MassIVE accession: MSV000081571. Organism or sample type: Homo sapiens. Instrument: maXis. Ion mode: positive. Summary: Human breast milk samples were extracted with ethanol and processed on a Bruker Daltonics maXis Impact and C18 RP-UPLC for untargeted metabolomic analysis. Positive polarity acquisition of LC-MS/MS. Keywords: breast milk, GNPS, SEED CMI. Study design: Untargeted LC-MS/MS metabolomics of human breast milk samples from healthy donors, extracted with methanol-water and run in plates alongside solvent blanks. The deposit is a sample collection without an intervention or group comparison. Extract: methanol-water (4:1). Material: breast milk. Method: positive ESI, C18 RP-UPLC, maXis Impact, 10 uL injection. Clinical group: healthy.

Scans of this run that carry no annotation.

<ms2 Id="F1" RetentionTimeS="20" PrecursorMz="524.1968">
<moz>119.0498 123.0433 136.0755 137.0790 147.0443 165.0541 166.0569 182.0808 183.0504 183.0848 184.0739 305.0699</moz>
<I>11 14 84 6 16 100 12 77 3 7 3 3</I>
</ms2>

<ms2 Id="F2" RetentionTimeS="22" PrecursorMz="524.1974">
<moz>119.0496 123.0444 136.0753 137.0793 145.0472 147.0430 163.0591 165.0542 166.0584 174.0431 182.0799 183.0826 184.0734 264.0730 305.0767 365.0964</moz>
<I>8 17 65 6 5 13 4 100 10 3 82 10 3 3 5 4</I>
</ms2>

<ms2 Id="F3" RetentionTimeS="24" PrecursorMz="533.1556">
<moz>161.0271 182.0343 191.0371 200.0430 242.0534 251.0614 261.0273 263.0594 264.0578 272.0653 274.0656 279.0368 281.0713 321.0514 323.0833 332.0877 344.0862 353.0920 354.0929 362.0970 363.0576 363.0955 364.0985 381.0747</moz>
<I>6 19 35 28 4 4 7 19 4 45 4 12 30 13 4 4 11 43 7 100 5 11 3 6</I>
</ms2>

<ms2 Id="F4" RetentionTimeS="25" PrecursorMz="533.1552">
<moz>182.0332 191.0388 200.0441 251.0610 261.0283 263.0591 272.0658 279.0389 281.0693 282.0732 321.0495 344.0863 353.0914 354.0929 362.0956 363.0596 363.0975 381.0676</moz>
<I>13 41 17 4 8 28 35 12 24 4 16 9 35 5 100 7 6 5</I>
</ms2>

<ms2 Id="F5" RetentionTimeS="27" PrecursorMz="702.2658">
<moz>127.0383 145.0500 163.0593 263.0606 272.0669 281.0695 325.1128 343.1199 353.0903 362.0962 363.0990 365.1060</moz>
<I>6 11 40 4 8 5 17 4 15 100 7 35</I>
</ms2>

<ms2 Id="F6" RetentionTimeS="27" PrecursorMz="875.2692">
<moz>353.0920 362.0965 363.0987 533.1542 533.6550</moz>
<I>3 100 11 13 7</I>
</ms2>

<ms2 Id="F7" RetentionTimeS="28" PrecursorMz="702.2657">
<moz>127.0378 145.0491 163.0598 191.0389 263.0586 272.0650 281.0698 325.1120 326.1152 343.1211 344.0863 353.0905 362.0970 363.0984 365.1042</moz>
<I>5 21 49 3 3 13 7 20 3 7 4 21 100 10 40</I>
</ms2>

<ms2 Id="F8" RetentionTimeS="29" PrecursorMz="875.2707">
<moz>204.0872 353.0911 362.0969 363.0970 364.0930 533.1544 533.6619</moz>
<I>3 6 100 6 4 11 6</I>
</ms2>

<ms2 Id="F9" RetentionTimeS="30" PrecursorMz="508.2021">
<moz>103.0521 120.0804 121.0839 131.0481 149.0616 166.0858 167.0880 365.1082</moz>
<I>4 100 7 5 6 82 7 9</I>
</ms2>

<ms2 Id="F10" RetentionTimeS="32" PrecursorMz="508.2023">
<moz>120.0812 121.0813 129.1015 131.0471 138.0551 145.0489 149.0543 166.0864 167.0907 168.0618 261.0238 279.0396 365.1037</moz>
<I>100 7 6 6 3 5 5 72 11 3 6 8 17</I>
</ms2>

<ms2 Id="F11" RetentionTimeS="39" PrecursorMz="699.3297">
<moz>118.0857 129.1024 163.0618 222.1255 223.1072 240.1346 241.1345 258.1492 325.1123 339.2018 343.1260 357.2140 358.2183 365.1008</moz>
<I>3 9 11 4 4 45 4 5 7 5 4 100 18 3</I>
</ms2>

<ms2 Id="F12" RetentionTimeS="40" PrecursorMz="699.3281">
<moz>129.1004 240.1351 241.1336 258.1473 357.2122 358.2137 365.1012</moz>
<I>7 19 4 5 100 17 3</I>
</ms2>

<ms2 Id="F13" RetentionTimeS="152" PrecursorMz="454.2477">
<moz>84.0801 101.0733 129.0996 130.1071 136.0754 137.0779 155.1171 173.1302 175.0866 182.1283 185.1285 192.1029 200.1506 209.1210 230.1550 235.1437 237.1209 237.1684 244.1289 256.1587 259.1624 270.1404 270.2419 283.1853 298.1317 300.6897 302.1600 308.1985 314.6744 315.1654 316.1474 343.1983 364.1877 436.2580 440.7522 446.2397</moz>
<I>13 8 43 7 100 12 7 12 6 11 15 16 6 6 16 9 7 10 8 7 7 12 6 6 12 7 7 6 6 8 9 7 7 9 8 9</I>
</ms2>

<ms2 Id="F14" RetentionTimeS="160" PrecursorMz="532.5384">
<moz>115.0851 129.1009 130.1048 157.1044 175.1187 181.0956 189.0851 205.1004 209.0908 215.1395 217.0861 222.1244 226.1181 232.1385 240.1316 251.1125 259.1402 268.1375 276.1673 277.1685 337.1658 354.1816 365.1603 372.2091 382.1829 391.1919 392.2018 397.2153 455.7625 456.2573 467.2728 495.2704 502.2666 511.3088 519.2902 532.5352</moz>
<I>6 28 6 8 15 6 9 9 11 7 9 6 9 16 10 8 10 18 100 9 7 6 8 10 20 29 8 8 10 7 10 10 7 7 26 23</I>
</ms2>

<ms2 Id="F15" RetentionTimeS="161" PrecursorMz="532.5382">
<moz>84.0462 113.0879 115.0852 129.1015 140.0700 158.0909 175.1193 183.1126 189.0869 197.1046 209.0874 234.1446 253.1683 268.1375 276.1656 277.1682 339.1215 354.1917 365.1592 374.2031 382.1851 391.1913 391.7320 414.2400 433.2514 446.7637 450.2430 455.7561 467.2744 468.2765 495.2755 511.2880 519.2911 519.8123 520.3015 532.5330</moz>
<I>8 7 8 30 7 12 14 8 11 7 14 8 8 9 100 7 7 11 16 8 14 27 9 9 7 16 9 9 9 8 11 7 20 11 10 15</I>
</ms2>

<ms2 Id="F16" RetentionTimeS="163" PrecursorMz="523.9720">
<moz>84.0429 101.0722 110.0726 119.0503 120.0808 129.1036 130.0516 131.0536 136.0755 140.0905 147.0737 169.0951 181.0971 191.0717 195.1115 205.0976 208.1080 209.0905 217.1317 222.1230 223.1034 239.1168 240.1337 254.1640 257.1622 258.1569 267.1082 269.1225 285.1550 323.1816 350.1823 356.2052 360.0798 368.1947 497.1942 502.2780</moz>
<I>13 10 27 12 35 93 37 13 100 15 21 10 16 12 28 26 20 15 35 48 10 26 43 11 10 10 10 11 14 10 31 12 15 35 10 23</I>
</ms2>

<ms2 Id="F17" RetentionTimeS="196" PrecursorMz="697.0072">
<moz>101.0694 110.0701 133.0631 136.0745 141.1039 157.0967 157.1330 159.0916 169.1348 181.0572 183.1487 185.1323 197.1276 200.1054 201.1225 202.1280 216.0985 224.1076 225.0972 228.1336 229.1172 239.1170 244.0914 268.1651 298.1024 300.1201 315.1296 339.1634 396.2204 414.1934 511.2499 512.2519 624.3329 625.3366 666.3622 667.3466</moz>
<I>19 21 18 29 14 19 62 35 55 22 19 15 50 22 22 16 25 16 39 15 16 19 34 35 15 26 40 16 28 20 100 37 18 17 16 17</I>
</ms2>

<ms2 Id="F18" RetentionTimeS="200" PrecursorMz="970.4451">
<moz>104.0527 133.0613 172.0684 183.1478 199.0717 211.1471 264.1044 303.1148 321.1208 339.6846 340.1848 404.2080 435.1682 482.2367 491.2399 512.2944 513.3014 555.7620 556.2609 564.7660 566.2031 613.2938 613.7969 653.7979 669.8391 670.3353 729.2745 776.8251 777.8192 785.3366 785.8367 786.3341 825.4140 882.4186 912.4543 966.9473</moz>
<I>33 95 34 82 45 41 58 39 62 29 61 44 57 42 43 100 33 44 43 35 30 91 48 38 51 28 31 38 31 79 79 36 49 39 38 34</I>
</ms2>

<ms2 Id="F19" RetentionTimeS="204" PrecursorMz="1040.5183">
<moz>133.0607 157.1066 183.1485 211.1442 264.0999 286.1012 303.1091 304.1132 341.1324 401.1714 431.2884 435.1780 486.2561 514.2465 750.7357 784.4297 785.3323 793.4304 793.7800 794.0837 825.8004 826.1052 841.4267 854.4711 863.4761 863.7982 864.1290 975.0046 1035.7599 1036.0112 1036.2640 1036.5092 1036.7483 1037.0209 1037.2789 1040.5168</moz>
<I>12 4 15 12 11 4 6 5 4 6 9 6 4 4 4 5 4 5 4 5 4 5 4 8 4 11 6 4 5 15 13 13 11 6 3 100</I>
</ms2>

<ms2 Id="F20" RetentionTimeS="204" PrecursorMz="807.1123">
<moz>136.0739 147.1160 172.0752 185.0887 189.0851 213.0877 217.0831 229.1181 284.1210 288.1166 310.1708 326.1431 360.1030 369.1866 370.1919 376.1452 438.2426 461.1514 482.2668 483.2703 499.2973 500.2964 552.2710 582.3496 583.3357 610.3347 611.3370 612.3274 665.3696 723.6284 744.2679 745.3967 756.3679 773.3931 774.3928 795.4100</moz>
<I>74 14 12 13 13 40 10 11 17 9 29 24 10 30 9 14 14 14 34 15 29 10 17 10 12 100 45 11 14 11 15 49 12 51 43 10</I>
</ms2>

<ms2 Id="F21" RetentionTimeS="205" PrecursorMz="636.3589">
<moz>110.0712 159.1125 181.0976 183.1473 205.1176 208.1077 209.0949 211.1430 252.1086 282.1819 294.1814 295.1870 321.1942 322.1737 325.1860 334.1942 363.2070 365.2137 379.1716 392.2272 393.2125 394.2142 415.2555 420.2288 420.7271 448.2328 468.7592 469.2537 511.3020 511.7954 519.2677 525.2977 560.3570 588.3478 589.3474 627.3527</moz>
<I>63 14 23 57 36 50 37 22 70 14 58 18 16 45 15 17 48 22 25 33 31 18 19 100 51 59 26 23 23 15 15 17 29 52 19 31</I>
</ms2>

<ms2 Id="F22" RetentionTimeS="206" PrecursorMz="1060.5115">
<moz>133.0604 136.0738 157.1090 161.0740 183.1473 431.2917 431.7916 588.0285 716.0654 729.2571 794.0861 857.4698 863.8342 994.2066 994.4805 994.7334 1031.5117 1031.7581 1031.7914 1032.3027 1032.5298 1035.5138 1035.7434 1036.0012 1036.0647 1036.2638 1036.7839 1037.0536 1056.0015 1056.2603 1056.3546 1056.4789 1056.5760 1056.7462 1056.9951 1060.5111</moz>
<I>22 5 6 8 13 10 11 6 5 4 7 5 6 4 6 4 11 4 5 6 5 8 10 20 12 16 6 5 12 13 5 9 4 6 5 100</I>
</ms2>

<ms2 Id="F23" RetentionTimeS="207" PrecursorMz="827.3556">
<moz>84.0422 110.0691 129.1035 133.0601 136.0755 137.0795 183.1513 184.1541 185.0930 211.1447 213.0871 245.0740 310.1732 341.1291 369.1874 417.1449 431.2869 482.2680 499.2950 500.1979 552.2870 582.3381 583.3334 610.3289 611.3275 672.7993 741.0780 745.4102 773.3919 774.3962 776.8235 785.1005 793.4317 793.7580 794.0893 794.4266</moz>
<I>20 18 16 70 57 21 54 20 35 20 47 18 16 18 25 14 16 37 21 14 17 16 18 88 30 24 17 25 59 32 18 15 56 100 49 22</I>
</ms2>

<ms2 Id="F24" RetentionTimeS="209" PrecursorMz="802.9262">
<moz>183.1495 198.1241 226.1183 227.1204 230.1125 231.0966 248.1243 257.1262 294.1793 327.1651 328.1504 339.2011 345.1776 346.1815 377.2159 436.2556 470.2429 471.2425 555.3110 556.3121 581.2818 598.2990 709.3349 710.3351 726.3636 727.3577 780.4181</moz>
<I>11 12 66 12 13 7 8 3 5 16 12 6 100 18 12 11 7 3 5 3 6 5 11 4 7 3 4</I>
</ms2>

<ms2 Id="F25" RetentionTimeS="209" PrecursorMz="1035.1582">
<moz>101.0704 110.0762 136.0768 175.1145 201.0870 214.1574 253.1221 271.1435 310.1483 355.2375 380.1962 389.1449 416.2567 441.2319 441.7285 512.3134 545.3033 673.3582 689.3572 696.8773 744.3969 791.8073 799.8255 855.8823 881.4543 882.4633 902.3421 949.4056 950.2170 952.4883 953.5029 967.1889 1011.7654 1023.5353 1024.5421 1035.1647</moz>
<I>10 15 17 10 8 15 10 9 10 9 9 10 8 39 16 8 9 8 10 9 12 11 13 9 8 8 8 8 8 12 9 9 8 8 8 100</I>
</ms2>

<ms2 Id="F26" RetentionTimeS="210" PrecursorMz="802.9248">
<moz>115.0846 136.0779 181.0910 182.0939 183.1472 184.1551 198.1222 208.1100 211.1428 226.1162 227.1220 230.1120 231.0943 248.1199 323.1757 327.1634 328.1434 345.1762 346.1780 362.9079 377.2225 425.2327 436.2576 453.2116 470.2385 479.0242 555.3061 555.3406 594.5461 598.3009 622.0224 681.3297 709.3240 780.4277 797.4139 800.9753</moz>
<I>6 7 5 5 20 5 12 7 9 61 6 7 10 8 5 6 9 100 8 5 9 6 9 6 10 6 7 6 5 8 7 6 6 6 5 5</I>
</ms2>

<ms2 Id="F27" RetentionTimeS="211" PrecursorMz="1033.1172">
<moz>136.0755 165.0524 172.0729 182.0809 189.0885 215.1141 217.0788 228.1319 243.1038 253.1191 254.1593 284.1201 310.1352 311.1697 339.1662 369.1887 407.1656 424.1780 537.2724 610.3255 759.8333 773.4003 774.3933 815.3802 815.8781 943.0972 948.7510 949.0657 949.4124 949.7344 950.0797 967.4138 973.0945 973.7643 1027.1062 1027.4347</moz>
<I>53 26 34 100 14 30 16 16 49 27 20 15 29 17 23 25 14 33 13 22 14 41 20 14 14 14 21 23 46 35 18 14 17 15 15 15</I>
</ms2>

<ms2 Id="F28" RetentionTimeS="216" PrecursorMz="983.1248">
<moz>101.0719 110.0714 136.0727 209.1055 240.0939 242.1495 243.1064 243.1343 258.1082 260.1600 278.1117 372.1767 389.2012 406.1733 596.7422 608.2822 618.8259 725.3607 796.3937 797.3944 799.3272 799.8331 800.3314 800.8351 847.3614 855.8768 856.3738 867.4221 868.4383 921.4072 939.4309 939.7535 949.4010 976.9675 977.4710 978.4695</moz>
<I>28 34 26 23 37 100 29 74 23 73 34 23 30 25 41 33 29 38 32 31 68 58 55 23 34 32 36 57 36 30 25 24 24 23 35 23</I>
</ms2>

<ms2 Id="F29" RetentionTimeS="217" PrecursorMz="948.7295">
<moz>136.0763 137.0775 165.0558 182.0814 183.1465 185.0941 201.1216 202.1232 211.1431 213.0869 228.1727 229.1167 229.1695 230.1298 243.1107 246.1450 247.1445 252.1358 253.1245 264.1334 311.1727 339.1612 346.1289 357.1769 358.1828 385.1692 396.2109 438.2312 500.1982 520.2410 522.2510 734.8070 788.3271 788.6436 826.6221 865.3447</moz>
<I>23 8 12 32 23 9 48 7 16 8 28 50 8 7 19 11 6 6 13 6 6 7 7 100 15 6 6 6 9 21 7 7 10 7 7 6</I>
</ms2>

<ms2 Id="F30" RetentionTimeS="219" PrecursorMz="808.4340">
<moz>110.0703 136.0737 169.1332 183.1480 197.1279 205.1183 211.1439 230.1144 252.1093 280.1655 282.1791 298.1751 365.2074 414.2140 415.2610 426.2350 427.7098 448.2303 449.2343 450.2112 467.2377 470.2755 476.2363 476.7382 519.2649 525.7715 567.2956 572.3318 572.8352 578.2681 640.3231 640.8321 666.3541 691.3528 692.3547 729.3970</moz>
<I>31 53 53 53 38 51 42 42 32 84 40 30 35 32 27 40 44 54 28 29 32 26 73 30 36 30 24 56 35 63 36 26 28 100 40 65</I>
</ms2>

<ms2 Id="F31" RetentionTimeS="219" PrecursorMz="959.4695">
<moz>101.0715 102.0533 130.0523 170.0613 183.1469 184.0790 201.1255 211.1404 228.1654 229.1166 274.0916 286.1736 287.1779 337.1173 358.1771 385.2531 507.8313 632.3008 673.3390 712.3820 723.4277 744.7170 764.6527 764.9392 768.8465 822.6588 825.7661 825.9936 833.7380 836.8568 858.3936 858.6489 883.9929 888.1883 900.4383</moz>
<I>7 7 8 9 36 8 13 27 7 9 13 100 16 13 8 8 8 8 11 7 8 7 8 7 7 8 7 9 9 7 7 8 9 8 7</I>
</ms2>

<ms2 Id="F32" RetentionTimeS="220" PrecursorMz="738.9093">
<moz>115.0850 129.1012 147.1118 169.1406 183.1479 197.1246 198.1238 211.1442 212.1446 226.1174 226.1548 227.1023 244.1655 245.1681 292.2046 310.2149 312.1926 340.1870 343.2325 367.1741 452.2180 454.2682 471.2225 472.2680 473.2548 565.3029 572.2839 584.3063 584.8111 600.2700 601.2679 603.3246 634.3449 696.3397 699.3412 738.9096</moz>
<I>16 13 7 8 33 15 21 90 7 62 12 21 100 12 7 39 7 27 11 7 16 10 10 11 9 8 7 22 26 33 11 7 7 9 15 65</I>
</ms2>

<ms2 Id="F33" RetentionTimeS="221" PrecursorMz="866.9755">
<moz>110.0721 136.0739 169.1319 183.1505 197.1274 211.1454 212.1013 226.1157 230.1157 233.1261 252.1080 261.1213 263.1408 282.1782 298.1720 315.2028 325.1860 345.1729 360.1883 365.2124 379.1731 415.2519 426.2363 448.2305 461.2426 462.2411 571.2790 589.2966 590.3036 615.3571 659.3529 659.8497 666.3615 729.4015 730.4033 866.9722</moz>
<I>16 28 26 20 31 39 13 13 25 39 56 43 15 16 30 14 19 13 35 14 15 25 14 16 18 13 21 51 19 18 19 21 38 13 21 100</I>
</ms2>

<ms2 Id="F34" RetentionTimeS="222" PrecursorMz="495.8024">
<moz>101.0744 115.0882 116.0691 182.1329 183.1103 183.1484 198.1256 211.1444 212.1445 215.1377 226.1182 227.1216 240.0962 243.1451 244.1639 257.1242 261.1779 275.1790 283.6886 309.1598 323.1718 324.2265 325.2301 326.1797 337.1519 339.2049 354.1770 355.1763 421.2781 425.2448 436.2256 438.3040 450.2332 453.2431 454.2475 467.2621</moz>
<I>14 7 35 5 7 26 7 48 11 10 100 12 13 31 6 11 6 10 10 8 8 26 9 6 9 12 95 18 12 10 7 11 5 45 5 15</I>
</ms2>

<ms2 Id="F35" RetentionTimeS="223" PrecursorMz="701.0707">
<moz>115.0866 169.1323 183.1467 197.1273 200.1023 201.0899 211.1405 212.1447 218.1119 226.1205 233.1285 239.1133 276.1816 324.2245 325.1950 337.1483 339.1999 354.1798 355.1793 365.1924 414.2246 436.2140 438.2692 453.2484 549.3413 552.3172 566.3264 569.3075 622.0294 633.3552 643.3386 644.0118 663.3788 677.4001 678.3913 682.3741</moz>
<I>13 22 31 28 100 46 44 12 48 30 18 12 12 16 11 15 20 56 29 27 12 13 17 27 23 35 17 13 15 13 12 13 13 32 22 17</I>
</ms2>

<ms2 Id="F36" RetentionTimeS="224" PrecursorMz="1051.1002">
<moz>101.0687 115.0878 183.1509 199.1304 201.1053 211.1435 212.1435 217.0814 218.1212 228.1695 264.1175 280.1705 286.1858 324.2173 327.1942 354.1723 355.1779 366.1446 371.1827 414.2332 416.2333 425.2458 453.2507 459.4811 524.2504 535.2947 552.3126 553.3275 569.8481 845.0076 845.4010 875.5295 889.5016 917.8265 1007.5656 1051.1021</moz>
<I>11 12 26 8 13 30 7 7 10 25 8 12 9 13 10 28 8 7 7 30 7 10 20 7 7 19 20 12 8 8 8 15 28 7 7 100</I>
</ms2>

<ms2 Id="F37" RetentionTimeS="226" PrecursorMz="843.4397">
<moz>132.1000 143.1167 166.0632 171.1178 185.0930 217.1330 218.1341 233.1426 235.1155 245.1256 316.1657 317.1672 327.2014 359.2063 383.1985 387.2073 398.2479 418.2216 469.2719 511.3249 540.3140 570.7950 571.3041 609.3087 643.3315 758.3826 759.3854 774.7145 780.7342 781.0804 784.4429 786.4042 786.7404 787.0737 787.4118 787.7504</moz>
<I>19 16 13 13 14 100 16 11 16 49 57 21 30 12 12 21 15 11 13 14 11 14 13 21 12 25 24 11 14 15 13 47 43 41 22 13</I>
</ms2>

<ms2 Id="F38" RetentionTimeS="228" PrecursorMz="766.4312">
<moz>129.1003 147.1104 157.1338 169.0965 169.1328 185.1288 198.1237 199.1083 211.1437 226.1190 226.1538 227.1025 228.1058 240.1694 248.1590 268.1655 313.1894 339.2381 340.1878 367.2357 368.2388 379.1974 396.2319 411.2246 445.2689 452.2156 480.3203 481.2857 580.3457 581.3475 600.2725 679.4122 692.0269 692.3544 692.6976 699.3362</moz>
<I>12 14 11 26 19 11 35 26 14 92 11 66 14 13 12 100 27 14 39 42 13 13 12 18 12 19 31 12 40 14 15 43 40 29 19 12</I>
</ms2>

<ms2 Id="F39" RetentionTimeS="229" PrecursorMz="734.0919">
<moz>101.0722 169.1324 183.1481 185.1640 197.1275 198.1249 200.1037 201.0867 211.1420 213.1603 214.1593 218.1130 226.1189 233.1283 257.1208 310.2104 325.1880 332.1925 354.1764 355.1830 414.2369 415.2372 423.2988 425.2459 436.2285 438.2650 453.2444 454.2478 524.3185 535.2954 552.3141 553.3148 564.3146 663.3796 664.3833 682.3784</moz>
<I>12 15 47 64 16 13 70 50 21 51 10 33 64 27 10 39 26 13 100 14 36 10 10 14 14 10 65 15 10 14 47 17 28 23 19 25</I>
</ms2>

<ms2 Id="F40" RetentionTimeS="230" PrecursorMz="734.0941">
<moz>169.1343 183.1485 185.1639 186.1685 197.1266 198.1242 200.1026 201.0857 211.1429 213.1583 218.1135 226.1195 228.1339 233.1262 243.1431 310.2131 325.1865 326.1826 332.1919 354.1764 355.1811 365.1906 414.2310 425.2492 436.2198 436.2547 453.2457 454.2471 524.3243 535.2923 552.3143 553.3224 564.3163 663.3823 664.3881 682.3773</moz>
<I>19 45 80 12 14 13 61 48 23 55 35 94 16 43 18 36 23 17 15 100 30 12 28 16 14 16 88 15 13 16 46 18 27 26 14 16</I>
</ms2>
